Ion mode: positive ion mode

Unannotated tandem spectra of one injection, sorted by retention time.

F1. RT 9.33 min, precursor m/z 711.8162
711.812 : 100 | 710.172 : 9 | 710.091 : 9 | 709.588 : 9 | 708.560 : 10 | 708.530 : 9 | 631.931 : 9 | 587.379 : 11 | 569.718 : 9 | 504.321 : 11 | 466.306 : 10 | 439.810 : 9 | 393.213 : 9 | 366.237 : 10 | 339.254 : 9 | 284.031 : 10 | 254.829 : 9 | 244.162 : 11 | 117.087 : 15 | 101.095 : 8 | 99.125 : 10 | 85.097 : 10

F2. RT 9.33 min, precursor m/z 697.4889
697.485 : 100 | 695.806 : 11 | 693.948 : 11 | 651.439 : 20 | 610.942 : 11 | 599.445 : 8 | 563.378 : 10 | 558.361 : 9 | 505.321 : 8 | 496.406 : 8 | 462.307 : 13 | 407.650 : 8 | 345.222 : 18 | 297.124 : 8 | 255.120 : 8 | 247.104 : 9 | 217.105 : 9 | 215.164 : 10 | 209.133 : 9 | 177.104 : 9 | 139.073 : 8 | 117.092 : 8

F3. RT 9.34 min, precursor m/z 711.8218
711.821 : 100 | 709.998 : 8 | 709.566 : 10 | 709.457 : 13 | 709.134 : 7 | 708.481 : 7 | 708.421 : 8 | 669.540 : 8 | 667.445 : 8 | 658.129 : 12 | 654.493 : 8 | 626.437 : 7 | 526.283 : 8 | 475.700 : 7 | 435.178 : 7 | 351.247 : 8 | 328.244 : 8 | 322.326 : 7 | 223.096 : 8 | 137.108 : 10 | 123.086 : 8 | 99.081 : 12

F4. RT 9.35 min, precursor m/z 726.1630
726.156 : 100 | 723.503 : 38 | 721.594 : 16 | 721.548 : 13 | 685.436 : 12 | 677.461 : 19 | 677.138 : 20 | 672.843 : 15 | 621.408 : 14 | 566.017 : 15 | 563.358 : 13 | 546.347 : 16 | 459.213 : 13 | 424.372 : 12 | 349.722 : 13 | 319.201 : 15 | 313.162 : 13 | 272.846 : 16 | 239.192 : 13 | 137.110 : 13 | 125.074 : 13 | 79.066 : 13

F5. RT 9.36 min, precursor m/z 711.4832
711.484 : 100 | 709.498 : 15 | 707.502 : 12 | 691.607 : 11 | 679.850 : 12 | 679.469 : 10 | 662.790 : 12 | 651.502 : 11 | 541.266 : 9 | 501.071 : 13 | 463.290 : 11 | 425.303 : 14 | 406.251 : 10 | 405.215 : 11 | 349.908 : 12 | 304.879 : 13 | 272.181 : 20 | 227.134 : 10 | 186.132 : 12 | 124.089 : 11 | 117.038 : 10 | 115.071 : 15

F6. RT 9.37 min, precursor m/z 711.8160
711.813 : 100 | 709.583 : 7 | 709.477 : 14 | 709.378 : 10 | 708.502 : 10 | 708.457 : 10 | 671.185 : 7 | 667.448 : 7 | 591.388 : 8 | 562.364 : 7 | 535.043 : 7 | 533.356 : 8 | 420.346 : 9 | 383.263 : 7 | 351.229 : 8 | 254.150 : 7 | 224.168 : 8 | 195.145 : 7 | 193.056 : 7 | 158.087 : 7 | 108.082 : 14 | 87.045 : 10

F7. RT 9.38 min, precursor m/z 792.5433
792.537 : 100 | 790.720 : 13 | 790.550 : 29 | 790.184 : 29 | 790.055 : 26 | 789.862 : 83 | 789.550 : 28 | 748.287 : 10 | 730.031 : 11 | 716.467 : 12 | 609.341 : 13 | 570.722 : 12 | 435.294 : 11 | 427.278 : 11 | 408.276 : 10 | 307.709 : 12 | 283.269 : 11 | 233.181 : 11 | 215.146 : 12 | 190.903 : 27 | 166.133 : 11 | 81.028 : 10

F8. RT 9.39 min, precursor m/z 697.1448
697.138 : 100 | 695.134 : 7 | 621.420 : 7 | 563.387 : 12 | 475.294 : 8 | 463.245 : 7 | 398.253 : 7 | 395.256 : 6 | 393.936 : 8 | 389.246 : 6 | 368.113 : 6 | 311.292 : 6 | 235.176 : 8 | 195.151 : 12 | 190.899 : 8 | 186.126 : 7 | 176.998 : 6 | 175.134 : 8 | 165.099 : 6 | 153.052 : 11 | 108.085 : 12 | 87.079 : 6

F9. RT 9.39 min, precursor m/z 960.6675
960.670 : 100 | 958.670 : 11 | 958.197 : 5 | 902.586 : 5 | 880.582 : 5 | 878.995 : 5 | 815.559 : 6 | 792.676 : 5 | 789.489 : 4 | 726.831 : 5 | 716.553 : 4 | 672.331 : 5 | 632.435 : 7 | 624.917 : 8 | 445.277 : 6 | 443.003 : 5 | 315.145 : 5 | 213.168 : 5 | 194.157 : 5 | 190.899 : 4 | 179.103 : 6 | 117.088 : 5

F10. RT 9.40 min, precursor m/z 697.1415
697.140 : 100 | 695.550 : 8 | 695.485 : 10 | 695.450 : 14 | 695.151 : 13 | 694.522 : 11 | 694.484 : 8 | 693.469 : 16 | 691.370 : 9 | 690.544 : 9 | 579.411 : 8 | 529.303 : 8 | 319.926 : 7 | 305.868 : 8 | 273.191 : 8 | 264.181 : 9 | 248.167 : 7 | 237.158 : 8 | 195.147 : 11 | 166.126 : 8 | 137.107 : 12 | 117.089 : 12

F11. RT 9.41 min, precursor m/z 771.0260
771.025 : 100 | 769.038 : 16 | 768.546 : 33 | 768.053 : 18 | 767.573 : 19 | 753.615 : 14 | 696.558 : 14 | 679.451 : 18 | 590.557 : 15 | 569.867 : 12 | 554.353 : 14 | 476.295 : 14 | 454.654 : 13 | 446.303 : 12 | 417.300 : 16 | 287.186 : 20 | 283.270 : 42 | 262.279 : 13 | 259.155 : 13 | 233.174 : 12 | 175.132 : 18 | 134.094 : 16

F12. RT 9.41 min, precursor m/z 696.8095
696.808 : 100 | 693.780 : 6 | 693.132 : 6 | 656.917 : 8 | 563.369 : 5 | 430.261 : 6 | 427.283 : 5 | 289.165 : 7 | 267.180 : 7 | 263.163 : 6 | 253.846 : 6 | 248.163 : 6 | 203.095 : 5 | 175.131 : 7 | 157.126 : 9 | 153.141 : 5 | 137.106 : 11 | 117.090 : 10 | 114.055 : 5 | 108.084 : 8 | 107.085 : 8 | 85.099 : 8

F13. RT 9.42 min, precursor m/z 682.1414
679.448 : 71 | 678.469 : 61 | 664.607 : 63 | 625.378 : 76 | 513.260 : 84 | 489.348 : 67 | 482.321 : 61 | 459.330 : 69 | 435.248 : 73 | 428.303 : 59 | 427.299 : 69 | 416.256 : 88 | 389.225 : 61 | 317.891 : 59 | 273.189 : 75 | 251.131 : 80 | 247.838 : 76 | 229.830 : 73 | 215.152 : 100 | 175.132 : 100 | 118.099 : 69 | 101.097 : 90

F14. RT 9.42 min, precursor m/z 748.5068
748.510 : 100 | 746.507 : 21 | 746.030 : 20 | 745.843 : 30 | 745.506 : 28 | 726.486 : 13 | 697.827 : 11 | 697.132 : 11 | 611.343 : 14 | 610.974 : 11 | 525.374 : 18 | 505.330 : 15 | 481.206 : 11 | 441.385 : 12 | 438.276 : 11 | 380.243 : 12 | 334.224 : 11 | 305.876 : 13 | 289.118 : 22 | 175.133 : 15 | 173.075 : 19 | 108.090 : 20

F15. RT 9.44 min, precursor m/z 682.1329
682.128 : 100 | 680.467 : 9 | 679.486 : 15 | 678.707 : 8 | 645.447 : 9 | 626.383 : 7 | 625.373 : 11 | 554.366 : 8 | 531.217 : 9 | 505.334 : 10 | 455.814 : 8 | 353.236 : 9 | 287.147 : 8 | 273.177 : 9 | 272.176 : 8 | 244.164 : 12 | 234.835 : 9 | 215.154 : 8 | 185.123 : 7 | 157.122 : 10 | 137.112 : 14 | 108.084 : 11

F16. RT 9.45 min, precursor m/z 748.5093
748.509 : 100 | 746.518 : 26 | 746.164 : 78 | 746.021 : 21 | 745.833 : 59 | 745.502 : 67 | 697.486 : 9 | 696.804 : 21 | 669.384 : 9 | 669.007 : 9 | 554.825 : 10 | 449.284 : 10 | 284.276 : 9 | 264.176 : 11 | 260.833 : 9 | 236.152 : 13 | 233.119 : 11 | 215.154 : 17 | 209.130 : 10 | 175.129 : 14 | 108.085 : 10 | 87.044 : 9

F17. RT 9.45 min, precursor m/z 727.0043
727.008 : 100 | 725.031 : 19 | 724.616 : 17 | 724.495 : 22 | 724.031 : 36 | 685.410 : 19 | 510.821 : 19 | 498.997 : 18 | 465.295 : 17 | 463.289 : 19 | 394.158 : 19 | 281.855 : 18 | 246.100 : 25 | 235.184 : 20 | 234.149 : 19 | 166.127 : 40 | 137.100 : 27 | 115.075 : 23 | 108.083 : 22 | 100.077 : 20 | 99.082 : 18 | 89.059 : 17

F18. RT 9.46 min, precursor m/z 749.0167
749.020 : 100 | 747.517 : 18 | 747.437 : 10 | 746.857 : 13 | 746.522 : 56 | 746.170 : 33 | 746.035 : 14 | 745.833 : 68 | 745.496 : 70 | 745.044 : 12 | 731.167 : 11 | 591.382 : 10 | 577.882 : 10 | 467.818 : 10 | 338.236 : 10 | 305.205 : 10 | 293.209 : 10 | 283.261 : 12 | 242.842 : 10 | 233.822 : 12 | 117.090 : 18 | 99.079 : 18

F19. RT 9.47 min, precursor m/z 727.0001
727.006 : 100 | 725.012 : 18 | 724.520 : 13 | 724.486 : 9 | 724.019 : 23 | 723.164 : 8 | 686.484 : 9 | 685.435 : 11 | 569.886 : 8 | 476.437 : 8 | 452.183 : 12 | 414.775 : 8 | 400.275 : 8 | 330.855 : 8 | 324.879 : 8 | 291.092 : 8 | 283.269 : 17 | 252.169 : 8 | 201.129 : 17 | 173.090 : 8 | 115.074 : 11 | 87.042 : 8

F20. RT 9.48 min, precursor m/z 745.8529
745.843 : 100 | 743.546 : 18 | 741.997 : 20 | 709.003 : 11 | 707.453 : 11 | 574.761 : 12 | 488.314 : 15 | 367.170 : 12 | 359.245 : 11 | 342.988 : 13 | 341.226 : 11 | 298.882 : 13 | 285.987 : 12 | 264.180 : 13 | 244.166 : 11 | 218.044 : 11 | 197.074 : 15 | 181.082 : 16 | 138.104 : 12 | 129.987 : 11 | 115.076 : 12 | 97.063 : 11

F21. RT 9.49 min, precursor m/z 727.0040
727.004 : 100 | 725.335 : 12 | 725.023 : 14 | 724.518 : 30 | 724.017 : 17 | 723.792 : 11 | 723.526 : 10 | 723.469 : 16 | 713.720 : 11 | 690.631 : 8 | 583.905 : 12 | 554.886 : 8 | 504.328 : 9 | 322.282 : 8 | 283.263 : 14 | 243.206 : 8 | 209.088 : 9 | 175.133 : 13 | 166.129 : 8 | 163.069 : 9 | 137.104 : 8 | 101.104 : 9

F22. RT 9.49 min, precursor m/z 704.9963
703.450 : 69 | 703.013 : 100 | 702.315 : 32 | 702.148 : 31 | 701.986 : 69 | 701.419 : 32 | 683.138 : 29 | 682.810 : 29 | 640.787 : 39 | 638.024 : 29 | 537.315 : 34 | 400.265 : 24 | 380.251 : 28 | 338.926 : 29 | 325.132 : 27 | 284.814 : 25 | 284.270 : 26 | 271.266 : 24 | 233.076 : 34 | 169.080 : 40 | 160.136 : 26 | 80.946 : 31

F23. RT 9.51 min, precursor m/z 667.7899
667.781 : 100 | 665.451 : 21 | 664.463 : 37 | 563.374 : 21 | 501.302 : 33 | 438.290 : 22 | 433.276 : 26 | 394.978 : 18 | 387.249 : 41 | 368.203 : 22 | 339.118 : 18 | 328.722 : 19 | 324.880 : 24 | 323.084 : 30 | 273.201 : 18 | 267.186 : 21 | 228.108 : 22 | 175.134 : 32 | 159.116 : 22 | 137.106 : 17 | 108.070 : 22 | 101.072 : 31

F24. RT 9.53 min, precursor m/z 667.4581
667.456 : 100 | 665.476 : 10 | 664.453 : 6 | 648.804 : 8 | 625.413 : 6 | 563.373 : 6 | 505.330 : 11 | 458.549 : 6 | 447.302 : 5 | 389.239 : 7 | 323.139 : 8 | 291.215 : 7 | 224.166 : 6 | 215.151 : 12 | 203.135 : 6 | 186.138 : 8 | 161.127 : 7 | 124.936 : 6 | 117.090 : 12 | 108.085 : 15 | 103.080 : 7 | 81.029 : 6

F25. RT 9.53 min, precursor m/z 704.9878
704.985 : 100 | 702.813 : 7 | 702.512 : 12 | 682.459 : 7 | 679.914 : 8 | 555.386 : 9 | 550.988 : 7 | 461.235 : 8 | 412.310 : 8 | 395.172 : 7 | 373.069 : 9 | 349.251 : 8 | 327.157 : 7 | 321.207 : 9 | 283.262 : 26 | 266.195 : 10 | 249.315 : 9 | 237.161 : 10 | 203.054 : 12 | 197.078 : 7 | 117.089 : 8 | 107.092 : 8

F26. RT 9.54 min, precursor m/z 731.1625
731.166 : 100 | 729.528 : 30 | 729.456 : 25 | 727.513 : 12 | 727.002 : 16 | 680.802 : 12 | 667.802 : 11 | 665.440 : 11 | 648.616 : 14 | 566.374 : 13 | 483.293 : 12 | 446.292 : 12 | 445.300 : 18 | 377.336 : 11 | 224.173 : 11 | 175.136 : 23 | 163.070 : 12 | 123.042 : 12 | 116.079 : 11 | 115.077 : 13 | 108.088 : 14 | 101.098 : 15

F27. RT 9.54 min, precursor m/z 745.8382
745.835 : 100 | 744.187 : 17 | 743.835 : 17 | 743.598 : 20 | 742.356 : 15 | 742.026 : 16 | 725.898 : 18 | 704.175 : 22 | 663.416 : 15 | 578.432 : 15 | 578.374 : 13 | 511.828 : 17 | 506.330 : 16 | 449.295 : 13 | 401.223 : 16 | 390.326 : 17 | 377.224 : 14 | 364.744 : 14 | 257.827 : 14 | 249.078 : 17 | 137.107 : 19 | 115.077 : 25

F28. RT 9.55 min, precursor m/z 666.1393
664.466 : 49 | 664.394 : 53 | 663.971 : 42 | 663.461 : 100 | 660.451 : 39 | 643.396 : 39 | 621.421 : 70 | 607.295 : 38 | 583.905 : 49 | 551.335 : 53 | 500.957 : 42 | 456.323 : 40 | 438.772 : 43 | 433.276 : 38 | 409.226 : 56 | 370.230 : 40 | 344.898 : 38 | 287.200 : 45 | 263.123 : 39 | 221.157 : 49 | 195.804 : 43 | 173.122 : 52

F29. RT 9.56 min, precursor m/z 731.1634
731.168 : 100 | 729.574 : 10 | 729.494 : 17 | 729.140 : 8 | 728.534 : 9 | 728.465 : 7 | 728.006 : 10 | 727.510 : 25 | 682.112 : 6 | 675.491 : 7 | 590.340 : 7 | 484.381 : 7 | 481.311 : 7 | 409.271 : 6 | 388.225 : 9 | 351.005 : 6 | 331.954 : 6 | 318.179 : 6 | 262.195 : 7 | 226.110 : 6 | 215.148 : 11 | 101.093 : 15

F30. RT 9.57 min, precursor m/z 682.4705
682.467 : 100 | 680.876 : 3 | 680.494 : 11 | 680.004 : 10 | 679.453 : 7 | 667.446 : 3 | 665.392 : 3 | 576.379 : 3 | 546.868 : 6 | 513.244 : 5 | 497.344 : 3 | 477.325 : 3 | 387.248 : 3 | 342.241 : 4 | 304.264 : 4 | 283.268 : 4 | 244.196 : 4 | 243.156 : 3 | 237.000 : 3 | 223.806 : 3 | 137.057 : 4 | 117.091 : 7

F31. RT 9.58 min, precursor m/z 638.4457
638.448 : 100 | 636.878 : 6 | 635.966 : 14 | 635.419 : 10 | 635.349 : 5 | 634.877 : 5 | 617.378 : 5 | 582.316 : 5 | 381.237 : 6 | 333.191 : 5 | 307.306 : 6 | 307.213 : 6 | 283.270 : 7 | 267.160 : 5 | 251.126 : 5 | 247.832 : 5 | 200.932 : 7 | 185.003 : 6 | 134.091 : 5 | 117.957 : 5 | 108.085 : 10 | 85.100 : 7

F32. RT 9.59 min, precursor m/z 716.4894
716.481 : 100 | 714.306 : 11 | 714.167 : 11 | 705.432 : 11 | 691.860 : 12 | 679.977 : 15 | 647.442 : 9 | 638.358 : 11 | 605.384 : 11 | 547.198 : 11 | 537.130 : 10 | 505.328 : 11 | 465.283 : 9 | 435.295 : 10 | 429.264 : 10 | 274.146 : 9 | 253.845 : 10 | 253.148 : 9 | 215.154 : 12 | 166.129 : 13 | 103.131 : 11 | 81.028 : 10

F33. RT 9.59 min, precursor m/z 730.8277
730.829 : 100 | 729.307 : 12 | 728.015 : 22 | 727.519 : 23 | 727.008 : 15 | 708.982 : 12 | 681.374 : 14 | 661.961 : 11 | 564.349 : 11 | 516.388 : 10 | 488.326 : 14 | 475.306 : 19 | 363.914 : 15 | 351.029 : 11 | 291.229 : 15 | 265.185 : 11 | 244.838 : 11 | 217.105 : 11 | 157.121 : 16 | 137.111 : 11 | 133.086 : 11 | 81.029 : 20

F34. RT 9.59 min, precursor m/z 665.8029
663.736 : 59 | 663.491 : 77 | 663.459 : 80 | 662.510 : 64 | 621.417 : 100 | 607.390 : 44 | 603.414 : 71 | 551.318 : 46 | 401.139 : 44 | 383.150 : 47 | 283.263 : 79 | 254.181 : 60 | 251.043 : 47 | 247.830 : 44 | 190.910 : 46 | 166.130 : 54 | 164.083 : 40 | 157.126 : 46 | 117.960 : 39 | 115.074 : 79 | 87.042 : 50 | 81.067 : 47

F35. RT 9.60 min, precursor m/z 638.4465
638.448 : 100 | 636.482 : 5 | 635.962 : 12 | 635.621 : 3 | 635.524 : 4 | 635.435 : 7 | 566.911 : 3 | 427.262 : 3 | 325.275 : 3 | 283.260 : 5 | 239.190 : 3 | 233.171 : 3 | 205.097 : 3 | 199.059 : 3 | 187.147 : 3 | 166.134 : 3 | 152.073 : 3 | 127.120 : 4 | 123.041 : 4 | 113.131 : 3 | 99.079 : 3 | 80.944 : 3

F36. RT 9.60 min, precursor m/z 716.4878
716.492 : 100 | 714.478 : 16 | 713.336 : 18 | 705.174 : 14 | 694.968 : 12 | 682.473 : 13 | 682.314 : 13 | 469.267 : 12 | 450.403 : 13 | 447.044 : 12 | 443.995 : 13 | 405.245 : 13 | 361.914 : 12 | 315.869 : 14 | 251.182 : 16 | 215.152 : 13 | 197.082 : 12 | 195.810 : 21 | 166.128 : 25 | 149.126 : 12 | 130.096 : 11 | 117.091 : 12

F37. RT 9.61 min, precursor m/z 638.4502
638.449 : 100 | 636.904 : 4 | 636.691 : 4 | 636.467 : 6 | 636.415 : 3 | 635.974 : 8 | 635.411 : 8 | 634.925 : 4 | 624.344 : 3 | 570.382 : 3 | 562.518 : 3 | 552.493 : 4 | 441.790 : 3 | 357.285 : 3 | 335.180 : 3 | 328.255 : 3 | 323.233 : 3 | 313.247 : 3 | 267.159 : 2 | 182.074 : 2 | 176.103 : 3 | 133.083 : 4

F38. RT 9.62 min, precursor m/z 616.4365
616.432 : 100 | 558.014 : 30 | 540.007 : 72 | 475.995 : 37 | 455.991 : 44 | 393.972 : 96 | 371.970 : 37 | 351.956 : 37 | 331.954 : 59 | 329.960 : 44 | 289.941 : 27 | 287.945 : 27 | 285.952 : 36 | 269.939 : 53 | 267.939 : 40 | 247.986 : 27 | 247.935 : 55 | 246.917 : 36 | 245.938 : 55 | 243.948 : 36 | 225.932 : 33 | 185.950 : 32

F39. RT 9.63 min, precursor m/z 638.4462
638.450 : 100 | 636.482 : 7 | 635.971 : 6 | 635.376 : 4 | 569.386 : 5 | 531.345 : 4 | 529.468 : 4 | 457.338 : 5 | 419.226 : 4 | 401.277 : 3 | 396.245 : 3 | 383.273 : 4 | 335.147 : 4 | 329.221 : 4 | 327.247 : 3 | 283.263 : 10 | 282.276 : 3 | 279.170 : 4 | 265.172 : 4 | 200.062 : 4 | 169.923 : 4 | 97.054 : 4

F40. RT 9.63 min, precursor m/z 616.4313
616.432 : 100 | 558.019 : 16 | 540.000 : 26 | 477.987 : 17 | 475.995 : 14 | 455.993 : 16 | 413.974 : 38 | 393.970 : 28 | 351.959 : 12 | 331.954 : 14 | 290.931 : 18 | 274.942 : 14 | 269.942 : 14 | 247.931 : 15 | 246.918 : 13 | 244.927 : 14 | 229.922 : 13 | 228.907 : 12 | 227.927 : 21 | 223.935 : 15 | 212.916 : 13 | 185.948 : 12

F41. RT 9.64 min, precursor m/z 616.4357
616.430 : 100 | 613.962 : 14 | 540.007 : 24 | 477.989 : 8 | 475.986 : 10 | 455.986 : 14 | 413.979 : 10 | 393.967 : 18 | 351.959 : 11 | 333.959 : 7 | 331.956 : 10 | 329.959 : 10 | 309.952 : 7 | 290.928 : 8 | 283.263 : 7 | 269.936 : 7 | 267.943 : 9 | 265.941 : 7 | 247.938 : 8 | 245.937 : 18 | 229.919 : 8 | 204.978 : 10

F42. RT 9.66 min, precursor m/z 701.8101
701.816 : 100 | 699.634 : 8 | 699.509 : 15 | 696.100 : 8 | 679.454 : 7 | 674.441 : 7 | 667.948 : 8 | 576.881 : 7 | 558.393 : 9 | 554.388 : 7 | 537.190 : 7 | 429.287 : 7 | 371.003 : 7 | 351.729 : 8 | 323.213 : 9 | 313.196 : 7 | 273.185 : 15 | 264.957 : 9 | 235.162 : 7 | 166.126 : 18 | 117.089 : 20 | 101.095 : 9

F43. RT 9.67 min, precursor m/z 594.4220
594.421 : 100 | 592.454 : 5 | 592.409 : 5 | 591.394 : 11 | 578.444 : 7 | 577.189 : 4 | 575.081 : 4 | 523.976 : 4 | 415.289 : 4 | 413.216 : 4 | 395.160 : 4 | 382.153 : 5 | 380.249 : 5 | 353.281 : 4 | 321.078 : 5 | 267.116 : 5 | 258.821 : 6 | 245.078 : 5 | 221.166 : 6 | 219.989 : 4 | 193.171 : 5 | 180.038 : 5

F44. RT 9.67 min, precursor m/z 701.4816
701.481 : 100 | 699.828 : 6 | 699.488 : 13 | 699.349 : 9 | 699.305 : 6 | 697.276 : 6 | 674.400 : 6 | 636.986 : 7 | 561.336 : 6 | 554.360 : 6 | 467.306 : 6 | 438.809 : 9 | 286.178 : 5 | 285.066 : 6 | 270.698 : 7 | 270.185 : 6 | 186.125 : 6 | 177.120 : 6 | 137.109 : 6 | 123.039 : 8 | 99.080 : 8 | 79.065 : 6

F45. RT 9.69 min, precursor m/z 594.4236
594.424 : 100 | 591.524 : 4 | 591.406 : 5 | 583.928 : 4 | 535.146 : 5 | 503.449 : 5 | 460.956 : 5 | 416.759 : 5 | 409.774 : 4 | 381.160 : 4 | 371.272 : 5 | 358.273 : 5 | 301.176 : 5 | 299.208 : 4 | 283.262 : 22 | 283.111 : 5 | 280.259 : 4 | 257.034 : 4 | 217.105 : 7 | 195.123 : 5 | 188.101 : 6 | 82.944 : 5

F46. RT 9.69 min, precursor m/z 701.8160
701.814 : 100 | 700.159 : 11 | 699.595 : 4 | 697.250 : 6 | 696.219 : 7 | 637.981 : 5 | 620.401 : 4 | 577.991 : 4 | 542.797 : 6 | 532.328 : 5 | 457.428 : 5 | 449.303 : 5 | 434.286 : 5 | 391.243 : 7 | 379.267 : 4 | 367.304 : 4 | 349.204 : 4 | 320.878 : 6 | 309.169 : 6 | 293.207 : 4 | 218.915 : 4 | 161.112 : 4

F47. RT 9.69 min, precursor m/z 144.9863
133.963 : 2 | 132.958 : 2 | 131.962 : 46 | 123.962 : 5 | 121.965 : 100

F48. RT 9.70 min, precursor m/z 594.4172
594.422 : 100 | 591.427 : 11 | 491.185 : 11 | 469.219 : 12 | 466.673 : 9 | 465.331 : 8 | 451.303 : 7 | 426.094 : 8 | 405.254 : 8 | 349.200 : 7 | 337.082 : 7 | 335.132 : 6 | 280.266 : 6 | 277.177 : 9 | 259.055 : 8 | 235.155 : 8 | 233.115 : 7 | 231.928 : 7 | 224.108 : 10 | 195.139 : 11 | 188.049 : 9 | 97.062 : 8

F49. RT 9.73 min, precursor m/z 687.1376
687.135 : 100 | 685.555 : 13 | 685.433 : 17 | 685.318 : 7 | 684.483 : 10 | 670.948 : 6 | 647.640 : 9 | 629.421 : 6 | 563.363 : 9 | 505.331 : 5 | 467.301 : 9 | 411.308 : 6 | 403.251 : 13 | 301.224 : 6 | 274.185 : 6 | 274.024 : 6 | 247.835 : 7 | 233.172 : 11 | 208.132 : 6 | 186.121 : 7 | 174.084 : 6 | 135.102 : 5

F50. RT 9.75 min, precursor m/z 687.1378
687.134 : 100 | 685.435 : 18 | 679.479 : 7 | 662.187 : 5 | 549.337 : 5 | 496.827 : 4 | 438.301 : 4 | 409.247 : 6 | 403.254 : 7 | 335.254 : 6 | 297.133 : 5 | 256.149 : 5 | 253.846 : 5 | 237.118 : 6 | 234.828 : 5 | 233.188 : 5 | 210.814 : 7 | 179.069 : 5 | 175.148 : 5 | 117.091 : 5 | 108.087 : 7 | 101.050 : 5

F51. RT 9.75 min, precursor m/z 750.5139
750.509 : 100 | 748.527 : 17 | 737.499 : 10 | 696.125 : 9 | 610.000 : 8 | 467.819 : 10 | 381.168 : 9 | 366.231 : 9 | 335.256 : 11 | 331.188 : 8 | 329.149 : 9 | 322.217 : 7 | 295.161 : 8 | 288.917 : 10 | 233.169 : 15 | 230.197 : 7 | 186.125 : 8 | 166.085 : 7 | 156.954 : 8 | 119.950 : 8 | 108.084 : 10 | 87.044 : 11

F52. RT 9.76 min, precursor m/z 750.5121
750.506 : 100 | 748.879 : 7 | 748.438 : 10 | 747.513 : 7 | 743.497 : 7 | 707.468 : 8 | 701.782 : 9 | 688.126 : 7 | 679.467 : 6 | 602.416 : 7 | 545.383 : 6 | 468.275 : 8 | 433.299 : 7 | 417.205 : 6 | 390.309 : 8 | 331.206 : 8 | 308.289 : 6 | 303.183 : 6 | 301.199 : 6 | 254.174 : 6 | 237.030 : 6 | 223.802 : 8

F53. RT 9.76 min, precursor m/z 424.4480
424.451 : 100 | 422.245 : 8 | 363.208 : 8 | 353.195 : 8 | 349.165 : 8 | 334.834 : 6 | 325.180 : 9 | 319.136 : 6 | 310.306 : 10 | 286.998 : 7 | 265.140 : 8 | 235.127 : 6 | 231.097 : 9 | 209.085 : 12 | 186.988 : 7 | 168.979 : 9 | 135.112 : 6 | 129.070 : 6 | 126.073 : 5 | 121.065 : 11 | 90.980 : 11 | 85.024 : 5

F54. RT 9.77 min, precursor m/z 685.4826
682.481 : 47 | 667.821 : 65 | 563.378 : 60 | 547.494 : 50 | 519.123 : 43 | 405.032 : 50 | 386.220 : 50 | 379.233 : 83 | 331.227 : 58 | 306.161 : 47 | 302.208 : 50 | 269.992 : 58 | 197.076 : 48 | 175.143 : 100 | 145.108 : 58 | 117.095 : 53 | 115.079 : 45 | 102.097 : 43

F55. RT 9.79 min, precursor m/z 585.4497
585.448 : 100 | 583.293 : 4 | 580.832 : 4 | 558.022 : 6 | 545.351 : 4 | 531.394 : 4 | 530.387 : 5 | 529.395 : 4 | 467.251 : 3 | 443.358 : 3 | 431.036 : 4 | 389.204 : 3 | 366.916 : 3 | 361.200 : 3 | 330.962 : 3 | 309.950 : 3 | 265.951 : 4 | 251.094 : 3 | 226.957 : 4 | 193.085 : 3 | 139.038 : 3 | 86.005 : 3

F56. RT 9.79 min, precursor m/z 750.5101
750.513 : 100 | 748.850 : 17 | 747.559 : 8 | 747.240 : 7 | 743.867 : 6 | 676.757 : 6 | 541.010 : 6 | 487.328 : 6 | 453.297 : 6 | 428.291 : 6 | 421.352 : 6 | 412.902 : 8 | 370.198 : 7 | 368.750 : 6 | 361.271 : 6 | 325.213 : 7 | 301.867 : 7 | 297.056 : 8 | 272.179 : 6 | 218.129 : 6 | 183.107 : 6 | 80.937 : 7

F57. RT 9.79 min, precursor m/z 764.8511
764.844 : 100 | 762.494 : 16 | 761.605 : 12 | 756.999 : 11 | 743.672 : 15 | 735.835 : 13 | 717.431 : 12 | 650.862 : 11 | 591.389 : 12 | 425.960 : 18 | 408.129 : 11 | 366.777 : 12 | 338.212 : 10 | 337.123 : 16 | 313.188 : 16 | 303.088 : 12 | 274.175 : 11 | 257.234 : 13 | 239.147 : 11 | 157.128 : 19 | 101.068 : 22 | 99.083 : 17

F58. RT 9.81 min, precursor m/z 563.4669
563.466 : 69 | 561.390 : 18 | 545.066 : 11 | 529.497 : 10 | 508.411 : 15 | 507.398 : 21 | 461.400 : 16 | 310.311 : 24 | 294.175 : 21 | 293.173 : 81 | 293.128 : 13 | 237.111 : 100 | 228.112 : 10 | 210.117 : 20 | 209.116 : 89 | 195.144 : 12 | 191.106 : 12 | 178.092 : 10 | 153.062 : 15 | 135.042 : 18 | 129.091 : 12 | 117.960 : 9

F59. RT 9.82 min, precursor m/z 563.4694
563.472 : 32 | 561.393 : 36 | 543.731 : 7 | 539.434 : 7 | 509.401 : 7 | 507.400 : 22 | 503.353 : 7 | 311.317 : 11 | 310.311 : 15 | 294.174 : 10 | 293.167 : 18 | 285.088 : 7 | 282.324 : 9 | 275.043 : 7 | 264.118 : 8 | 238.115 : 13 | 237.114 : 100 | 226.947 : 7 | 209.116 : 37 | 191.106 : 14 | 180.110 : 6 | 156.947 : 6

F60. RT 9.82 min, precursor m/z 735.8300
735.836 : 100 | 734.273 : 8 | 734.169 : 9 | 734.015 : 15 | 733.491 : 13 | 732.160 : 7 | 728.510 : 6 | 673.213 : 7 | 617.993 : 7 | 585.462 : 8 | 447.288 : 8 | 347.109 : 7 | 340.230 : 9 | 313.204 : 7 | 311.299 : 6 | 265.265 : 8 | 247.832 : 7 | 217.896 : 8 | 173.077 : 14 | 117.090 : 11 | 108.086 : 6 | 99.078 : 6

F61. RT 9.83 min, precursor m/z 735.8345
735.838 : 100 | 734.186 : 14 | 734.091 : 18 | 734.011 : 24 | 733.490 : 33 | 732.512 : 15 | 675.366 : 16 | 618.023 : 9 | 615.123 : 10 | 516.351 : 10 | 452.290 : 9 | 447.321 : 10 | 397.943 : 12 | 368.748 : 10 | 366.743 : 11 | 363.920 : 11 | 349.255 : 10 | 295.120 : 9 | 273.187 : 9 | 264.200 : 18 | 233.175 : 25 | 151.075 : 10

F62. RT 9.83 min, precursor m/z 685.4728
685.474 : 100 | 683.480 : 42 | 683.362 : 42 | 682.954 : 34 | 682.474 : 65 | 587.884 : 30 | 583.387 : 31 | 572.310 : 32 | 563.383 : 33 | 546.366 : 31 | 496.331 : 34 | 467.803 : 32 | 467.308 : 34 | 447.295 : 41 | 402.951 : 31 | 389.233 : 34 | 380.261 : 40 | 331.741 : 33 | 291.236 : 43 | 285.213 : 42 | 273.193 : 53 | 215.145 : 40

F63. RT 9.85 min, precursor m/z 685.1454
681.839 : 50 | 680.161 : 47 | 679.494 : 100 | 610.072 : 67 | 481.037 : 52 | 447.289 : 55 | 445.273 : 47 | 410.195 : 47 | 408.255 : 64 | 391.253 : 71 | 380.726 : 47 | 363.918 : 56 | 305.873 : 52 | 298.138 : 45 | 279.197 : 48 | 262.196 : 47 | 253.107 : 56 | 235.080 : 45 | 229.159 : 53 | 207.128 : 56 | 197.073 : 44 | 89.060 : 53
